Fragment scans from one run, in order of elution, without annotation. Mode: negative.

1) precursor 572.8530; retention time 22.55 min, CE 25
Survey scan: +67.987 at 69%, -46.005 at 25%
- 97.4794 [100]
- 80.7886 [72]
- 246.4493 [69]

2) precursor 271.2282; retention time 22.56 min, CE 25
- 271.2276 [100]
- 97.4770 [32]
- 241.5270 [15]
- 192.9791 [14]
- 96.5304 [14]

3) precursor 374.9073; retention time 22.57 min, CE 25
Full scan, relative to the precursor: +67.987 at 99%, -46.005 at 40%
- 102.9550 [100]
- 97.4771 [56]
- 124.3765 [31]
- 95.8967 [28]

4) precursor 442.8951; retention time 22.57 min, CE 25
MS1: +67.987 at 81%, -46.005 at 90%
- 102.9551 [100]
- 382.2769 [49]
- 362.1239 [46]
- 411.4998 [45]
- 440.0952 [45]
- 150.1800 [42]
- 150.1385 [39]
- 94.0551 [37]

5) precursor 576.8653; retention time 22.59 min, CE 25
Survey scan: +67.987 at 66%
- 304.9131 [100]
- 97.4790 [26]
- 156.2677 [25]

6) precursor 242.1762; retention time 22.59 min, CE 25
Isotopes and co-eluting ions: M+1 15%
- 174.9555 [100]
- 242.1760 [86]
- 146.9610 [18]
- 213.9348 [11]

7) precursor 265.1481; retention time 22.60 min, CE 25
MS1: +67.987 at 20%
- 265.1479 [100]
- 97.4781 [23]
- 209.7965 [16]
- 135.4874 [15]
- 82.7485 [14]
- 138.6007 [14]
- 129.0829 [13]

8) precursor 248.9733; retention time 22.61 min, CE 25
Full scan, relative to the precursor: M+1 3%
- 248.9731 [100]
- 112.9844 [1]

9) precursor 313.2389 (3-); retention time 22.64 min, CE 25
- 313.2371 [100]
- 75.0065 [72]
- 114.9344 [47]
- 97.4812 [40]
- 97.4752 [39]
- 244.8973 [37]
- 639.4753 [21]
- 248.9728 [19]
- 503.4874 [19]
- 481.0097 [19]
- 241.5781 [18]
- 301.3842 [18]
- 191.5696 [18]
- 311.5190 [17]

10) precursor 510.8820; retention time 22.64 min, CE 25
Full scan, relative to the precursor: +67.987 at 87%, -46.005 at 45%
- 102.9551 [100]
- 97.4778 [54]
- 301.4597 [40]
- 346.7917 [39]

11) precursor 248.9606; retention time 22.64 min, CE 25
- 112.9844 [100]

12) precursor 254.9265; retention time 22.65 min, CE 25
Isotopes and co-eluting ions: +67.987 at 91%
- 186.9399 [100]
- 78.9571 [13]
- 189.9842 [7]

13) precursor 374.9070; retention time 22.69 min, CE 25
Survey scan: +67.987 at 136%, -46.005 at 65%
- 102.9551 [100]
- 97.4786 [76]
- 238.8802 [41]
- 156.6535 [28]
- 157.4053 [25]
- 155.7523 [24]
- 125.4876 [23]

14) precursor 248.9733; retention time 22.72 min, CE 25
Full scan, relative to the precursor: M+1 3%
- 248.9731 [100]
- 112.9843 [1]

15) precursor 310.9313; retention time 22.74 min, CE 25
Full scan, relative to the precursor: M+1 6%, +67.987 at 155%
- 174.9554 [100]
- 146.9604 [12]
- 149.0962 [6]

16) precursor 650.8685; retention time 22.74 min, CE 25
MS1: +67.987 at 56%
- 174.9557 [100]
- 242.9435 [97]
- 310.9307 [51]
- 223.9369 [24]

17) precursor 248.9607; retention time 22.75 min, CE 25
- 112.9843 [100]

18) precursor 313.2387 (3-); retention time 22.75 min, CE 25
- 578.3867 [100]
- 313.2379 [87]
- 248.9722 [72]
- 114.9345 [68]
- 244.8955 [59]
- 75.0068 [46]
- 222.4053 [27]
- 119.6836 [26]
- 122.0496 [24]
- 738.1652 [24]
- 284.5657 [23]
- 294.2355 [22]
- 206.3062 [22]
- 361.5819 [22]

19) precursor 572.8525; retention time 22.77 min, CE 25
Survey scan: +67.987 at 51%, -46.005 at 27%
- 97.4772 [100]
- 187.5402 [50]
- 140.7652 [49]
- 128.0593 [48]
- 208.6559 [43]

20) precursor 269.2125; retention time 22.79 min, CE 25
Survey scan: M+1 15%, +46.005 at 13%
- 269.2125 [100]
- 263.8903 [8]

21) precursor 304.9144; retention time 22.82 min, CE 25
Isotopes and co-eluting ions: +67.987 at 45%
- 174.9554 [100]
- 146.9605 [16]
- 97.4788 [8]
- 241.6118 [7]

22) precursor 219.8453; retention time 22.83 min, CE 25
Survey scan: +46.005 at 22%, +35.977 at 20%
- 219.8447 [100]
- 99.9239 [8]

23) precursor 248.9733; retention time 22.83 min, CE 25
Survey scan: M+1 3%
- 248.9732 [100]
- 112.9843 [1]

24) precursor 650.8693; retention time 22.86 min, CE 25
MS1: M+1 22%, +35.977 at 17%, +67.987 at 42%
- 174.9549 [100]
- 578.5918 [95]
- 242.9434 [87]
- 310.9325 [38]
- 578.5115 [37]
- 284.9373 [30]
- 220.8833 [26]

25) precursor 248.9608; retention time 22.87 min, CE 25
- 112.9842 [100]

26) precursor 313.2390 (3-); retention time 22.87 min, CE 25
- 75.0067 [100]
- 313.2380 [92]
- 248.9737 [71]
- 114.9349 [70]
- 97.4774 [58]
- 244.8970 [48]
- 176.9093 [35]
- 399.0886 [27]
- 255.2329 [24]
- 276.3930 [24]
- 294.9891 [24]
- 82.1328 [21]

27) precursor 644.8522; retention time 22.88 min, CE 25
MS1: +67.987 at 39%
- 304.9148 [100]
- 578.5886 [65]
- 97.4779 [34]
- 81.1652 [22]
- 344.5646 [22]
- 119.5246 [21]
- 103.5197 [20]

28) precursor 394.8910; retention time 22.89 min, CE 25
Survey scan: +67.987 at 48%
- 146.9378 [100]
- 190.9280 [97]
- 160.0571 [51]
- 198.0279 [50]
- 75.9927 [44]
- 185.0093 [43]
- 117.8784 [41]

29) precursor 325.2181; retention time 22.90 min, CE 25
- 325.2161 [100]
- 97.4754 [23]
- 97.4818 [22]
- 88.5090 [21]
- 93.7162 [20]

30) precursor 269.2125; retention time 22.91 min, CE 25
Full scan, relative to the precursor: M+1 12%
- 269.2127 [100]
- 82.9822 [9]

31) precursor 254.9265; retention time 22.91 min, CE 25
- 186.9398 [100]
- 78.9571 [12]
- 126.0914 [6]

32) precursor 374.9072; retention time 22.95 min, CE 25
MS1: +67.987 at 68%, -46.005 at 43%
- 102.9547 [100]
- 238.8798 [42]
- 364.7382 [37]
- 104.8755 [32]
- 88.9776 [26]

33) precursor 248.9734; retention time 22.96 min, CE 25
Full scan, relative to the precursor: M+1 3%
- 248.9731 [100]
- 112.9844 [1]

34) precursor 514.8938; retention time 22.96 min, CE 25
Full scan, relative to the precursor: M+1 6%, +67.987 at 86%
- 174.9556 [100]
- 242.9431 [53]
- 97.4778 [18]
- 81.9440 [13]
- 78.4903 [12]

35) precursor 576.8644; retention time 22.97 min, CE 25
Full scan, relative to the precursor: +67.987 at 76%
- 304.9141 [100]
- 308.7162 [65]
- 443.2661 [50]
- 411.2159 [50]
- 232.2346 [44]

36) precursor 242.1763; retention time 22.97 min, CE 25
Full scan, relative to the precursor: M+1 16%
- 174.9554 [100]
- 242.1756 [83]
- 146.9604 [32]
- 156.1531 [11]

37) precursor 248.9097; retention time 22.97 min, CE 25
- 112.9843 [100]

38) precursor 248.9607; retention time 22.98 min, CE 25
- 112.9844 [100]

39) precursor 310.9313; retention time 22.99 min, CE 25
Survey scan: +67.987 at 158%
- 174.9553 [100]
- 146.9602 [11]
- 228.1897 [5]
- 177.0832 [5]

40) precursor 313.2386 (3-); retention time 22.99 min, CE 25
- 75.0065 [100]
- 313.2374 [99]
- 114.9349 [72]
- 248.9738 [71]
- 244.8962 [65]
- 97.4793 [64]
- 255.2331 [37]
- 694.4109 [33]
- 123.0623 [31]
- 377.2716 [31]
- 603.4081 [31]
- 448.4329 [30]
- 232.6336 [29]
- 119.1327 [29]

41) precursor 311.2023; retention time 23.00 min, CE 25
- 174.9553 [100]
- 149.0968 [6]
- 190.7850 [5]
- 90.9184 [5]

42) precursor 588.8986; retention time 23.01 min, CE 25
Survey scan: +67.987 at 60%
- 112.9843 [100]
- 248.9610 [75]
- 389.0175 [63]
- 159.0770 [45]

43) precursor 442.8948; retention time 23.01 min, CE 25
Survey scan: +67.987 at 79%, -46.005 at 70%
- 97.4782 [100]
- 102.9554 [57]
- 208.8506 [26]
- 153.4143 [23]
- 155.1240 [22]

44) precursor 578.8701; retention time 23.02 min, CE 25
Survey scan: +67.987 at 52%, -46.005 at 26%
- 102.9551 [100]
- 107.7633 [65]
- 77.6669 [62]
- 255.5156 [61]
- 260.5165 [61]
- 370.0333 [50]

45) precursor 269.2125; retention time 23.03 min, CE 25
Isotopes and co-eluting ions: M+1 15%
- 269.2118 [100]
- 241.1115 [8]
- 126.9353 [7]

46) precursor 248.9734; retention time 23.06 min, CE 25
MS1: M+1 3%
- 248.9731 [100]
- 112.9843 [1]

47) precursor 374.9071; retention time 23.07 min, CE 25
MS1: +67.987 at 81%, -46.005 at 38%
- 102.9548 [100]
- 238.8800 [53]
- 97.4803 [34]

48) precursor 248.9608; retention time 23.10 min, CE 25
- 112.9843 [100]

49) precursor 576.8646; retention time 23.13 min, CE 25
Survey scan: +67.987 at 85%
- 304.9146 [100]
- 129.1507 [20]
- 456.3547 [19]
- 471.8283 [18]
- 115.1147 [18]
- 425.9868 [17]

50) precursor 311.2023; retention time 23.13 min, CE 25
- 174.9554 [100]
- 311.1986 [36]
- 146.9603 [7]
- 121.8764 [5]
- 91.0988 [5]
- 136.9417 [5]

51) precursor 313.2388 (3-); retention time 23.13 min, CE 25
- 313.2366 [100]
- 114.9348 [57]
- 244.8970 [53]
- 248.9739 [47]
- 97.4764 [45]
- 75.0068 [36]
- 397.0731 [26]
- 722.5713 [25]
- 865.7676 [25]
- 143.7479 [24]
- 742.5706 [23]
- 346.2788 [23]
- 79.7639 [22]
- 855.7264 [21]

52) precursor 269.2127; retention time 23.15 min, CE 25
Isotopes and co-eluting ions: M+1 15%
- 269.2123 [100]
- 97.4762 [11]
- 185.7566 [8]
- 169.6208 [7]

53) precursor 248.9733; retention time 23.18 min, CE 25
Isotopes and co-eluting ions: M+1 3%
- 248.9731 [100]
- 112.9844 [1]

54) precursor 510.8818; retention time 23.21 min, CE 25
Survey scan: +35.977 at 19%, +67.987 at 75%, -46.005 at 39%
- 102.9552 [100]
- 378.7393 [46]
- 124.0769 [40]
- 397.0040 [39]

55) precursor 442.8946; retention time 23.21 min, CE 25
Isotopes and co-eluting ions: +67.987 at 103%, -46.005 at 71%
- 102.9551 [100]
- 238.9312 [51]
- 170.8722 [50]
- 75.5996 [44]
- 97.4766 [42]
- 176.3518 [41]
- 80.6619 [40]

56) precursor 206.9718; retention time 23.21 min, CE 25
- 162.9821 [100]
- 206.9744 [93]
- 118.9909 [25]
- 98.9048 [15]

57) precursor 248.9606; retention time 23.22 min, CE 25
- 112.9844 [100]

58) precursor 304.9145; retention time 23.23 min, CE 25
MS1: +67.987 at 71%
- 174.9553 [100]
- 97.4766 [12]
- 146.9604 [11]
- 173.4912 [8]
- 296.6389 [8]
- 200.3059 [7]
- 97.4822 [7]
- 132.4110 [7]
- 222.8981 [7]
- 131.6609 [6]

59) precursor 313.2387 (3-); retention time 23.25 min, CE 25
- 313.2377 [100]
- 75.0066 [88]
- 114.9349 [70]
- 97.4792 [56]
- 244.8984 [54]
- 248.9720 [37]
- 255.2334 [31]
- 122.9942 [29]
- 319.3291 [25]
- 430.2623 [25]

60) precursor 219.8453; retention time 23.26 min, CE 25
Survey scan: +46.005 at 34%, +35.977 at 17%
- 219.8450 [100]
- 97.4803 [9]
- 125.1770 [8]
- 91.4452 [8]

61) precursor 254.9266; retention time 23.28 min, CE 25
- 186.9396 [100]
- 78.9570 [14]
- 112.9845 [10]
- 153.1487 [8]

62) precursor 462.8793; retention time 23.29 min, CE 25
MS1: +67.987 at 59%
- 97.4792 [100]
- 260.7442 [32]
- 118.3397 [28]
- 97.4738 [27]
- 122.9250 [23]
- 75.0238 [23]

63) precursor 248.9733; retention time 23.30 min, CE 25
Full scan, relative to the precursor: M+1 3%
- 248.9732 [100]
- 112.9843 [1]

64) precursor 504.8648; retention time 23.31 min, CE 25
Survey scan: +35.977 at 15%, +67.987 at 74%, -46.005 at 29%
- 97.4764 [100]
- 232.9159 [98]
- 174.9551 [84]
- 302.4153 [78]
- 164.9264 [70]
- 118.4435 [62]
- 77.3371 [58]

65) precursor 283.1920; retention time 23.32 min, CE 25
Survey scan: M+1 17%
- 283.1923 [100]
- 241.0175 [32]

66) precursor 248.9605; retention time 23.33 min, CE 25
- 112.9843 [100]

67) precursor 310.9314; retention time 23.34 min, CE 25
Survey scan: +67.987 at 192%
- 174.9554 [100]
- 97.4774 [8]
- 124.6616 [4]
- 178.6800 [4]
- 192.4586 [4]
- 234.4413 [4]
- 201.6289 [4]
- 163.4122 [4]

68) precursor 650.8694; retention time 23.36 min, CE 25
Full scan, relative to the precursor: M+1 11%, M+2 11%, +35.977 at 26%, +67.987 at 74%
- 242.9427 [100]
- 174.9553 [96]
- 310.9295 [28]
- 238.2710 [26]
- 214.7527 [22]
- 163.1420 [22]

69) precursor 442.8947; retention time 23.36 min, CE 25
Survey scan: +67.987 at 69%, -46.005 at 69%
- 97.4779 [100]
- 102.9551 [90]
- 162.2442 [49]
- 238.8014 [48]
- 94.3037 [47]
- 96.3546 [46]
- 112.9844 [46]
- 338.4841 [46]

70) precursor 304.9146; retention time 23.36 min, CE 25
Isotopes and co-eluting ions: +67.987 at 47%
- 174.9552 [100]
- 146.9606 [17]
- 97.4758 [11]
- 97.4815 [11]
- 134.7641 [8]
- 141.1849 [8]
- 102.4647 [8]
- 129.3111 [8]

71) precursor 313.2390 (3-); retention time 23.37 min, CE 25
- 313.2382 [100]
- 75.0067 [81]
- 97.4782 [68]
- 114.9348 [59]
- 244.8978 [41]
- 248.9736 [37]
- 690.5310 [27]
- 176.9098 [25]
- 498.0497 [25]
- 119.9646 [22]
- 271.5717 [22]

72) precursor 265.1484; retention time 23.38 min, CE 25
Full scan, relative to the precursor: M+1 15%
- 265.1481 [100]
- 123.1067 [16]
- 171.9924 [15]
- 103.0478 [15]
- 258.2541 [15]

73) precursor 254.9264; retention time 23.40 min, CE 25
- 186.9400 [100]
- 78.9571 [13]
- 94.9517 [8]
- 115.0584 [7]
- 90.9794 [7]

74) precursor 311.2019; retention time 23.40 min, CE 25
- 174.9553 [100]
- 311.1993 [43]
- 146.9606 [9]
- 149.0972 [6]
- 143.0102 [5]
- 115.0371 [5]

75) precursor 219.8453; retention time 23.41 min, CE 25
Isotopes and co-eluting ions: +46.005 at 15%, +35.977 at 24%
- 219.8454 [100]
- 97.4767 [15]
- 213.4912 [11]
- 83.6314 [11]
- 129.8660 [10]
- 191.3059 [10]

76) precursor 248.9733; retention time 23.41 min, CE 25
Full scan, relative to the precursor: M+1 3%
- 248.9731 [100]
- 112.9843 [1]

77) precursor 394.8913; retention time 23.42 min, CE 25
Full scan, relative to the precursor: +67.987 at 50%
- 190.9286 [100]
- 146.9372 [77]
- 97.4770 [65]
- 135.4649 [38]
- 95.8969 [33]

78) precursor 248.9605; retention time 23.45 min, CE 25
- 112.9844 [100]

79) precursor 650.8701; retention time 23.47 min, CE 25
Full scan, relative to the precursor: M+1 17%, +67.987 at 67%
- 242.9429 [100]
- 174.9554 [98]
- 310.9312 [52]
- 102.9558 [27]
- 460.3122 [26]
- 88.9420 [25]

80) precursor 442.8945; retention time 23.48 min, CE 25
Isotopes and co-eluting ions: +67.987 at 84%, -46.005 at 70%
- 102.9550 [100]
- 263.3309 [33]
- 117.8589 [29]
- 113.9898 [27]

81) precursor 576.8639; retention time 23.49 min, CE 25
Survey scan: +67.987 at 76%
- 304.9140 [100]
- 525.8194 [52]
- 191.0377 [51]
- 81.0263 [50]

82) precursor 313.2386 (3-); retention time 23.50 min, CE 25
- 313.2372 [100]
- 75.0067 [84]
- 248.9725 [79]
- 578.6027 [72]
- 114.9347 [50]
- 244.8956 [32]
- 97.4783 [28]
- 298.3138 [28]
- 76.5457 [25]
- 77.8074 [23]
- 504.5072 [21]

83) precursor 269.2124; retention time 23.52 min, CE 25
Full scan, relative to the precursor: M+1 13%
- 269.2125 [100]
- 225.2205 [10]

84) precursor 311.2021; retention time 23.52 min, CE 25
- 174.9554 [100]
- 311.1977 [38]
- 146.9602 [8]
- 149.1148 [5]

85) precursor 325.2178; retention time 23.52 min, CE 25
- 325.2175 [100]
- 97.4787 [25]
- 279.8564 [15]
- 165.2938 [15]
- 281.3584 [15]
- 90.4719 [13]
- 86.6260 [13]

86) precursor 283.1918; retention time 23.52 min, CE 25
- 283.1925 [100]
- 127.4858 [33]

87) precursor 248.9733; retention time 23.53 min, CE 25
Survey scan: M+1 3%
- 248.9731 [100]
- 112.9843 [1]

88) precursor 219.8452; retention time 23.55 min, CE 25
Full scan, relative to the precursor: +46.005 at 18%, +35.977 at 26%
- 219.8453 [100]

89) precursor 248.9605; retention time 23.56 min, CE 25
- 112.9844 [100]

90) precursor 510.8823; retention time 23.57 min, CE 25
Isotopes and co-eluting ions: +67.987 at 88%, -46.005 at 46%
- 102.9550 [100]
- 358.1505 [33]
- 352.3069 [29]
- 238.9319 [27]
- 136.1205 [26]
- 351.3546 [24]
- 351.3117 [24]
- 163.8576 [22]
- 107.9663 [21]

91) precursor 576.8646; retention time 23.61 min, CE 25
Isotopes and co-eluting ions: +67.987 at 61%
- 304.9145 [100]
- 110.3450 [34]
- 85.3458 [29]

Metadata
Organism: Homo sapiens
Acquired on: Thermo Q Exactive Orbitrap
Strain: RCC4
Material: renal cancer cells
Genotype: STBD1 knockdown (shSTBD1)
Medium: DMEM with 10% fetal bovine serum
Extract: methanol-chloroform lipid extraction
Method: negative ion mode
Title: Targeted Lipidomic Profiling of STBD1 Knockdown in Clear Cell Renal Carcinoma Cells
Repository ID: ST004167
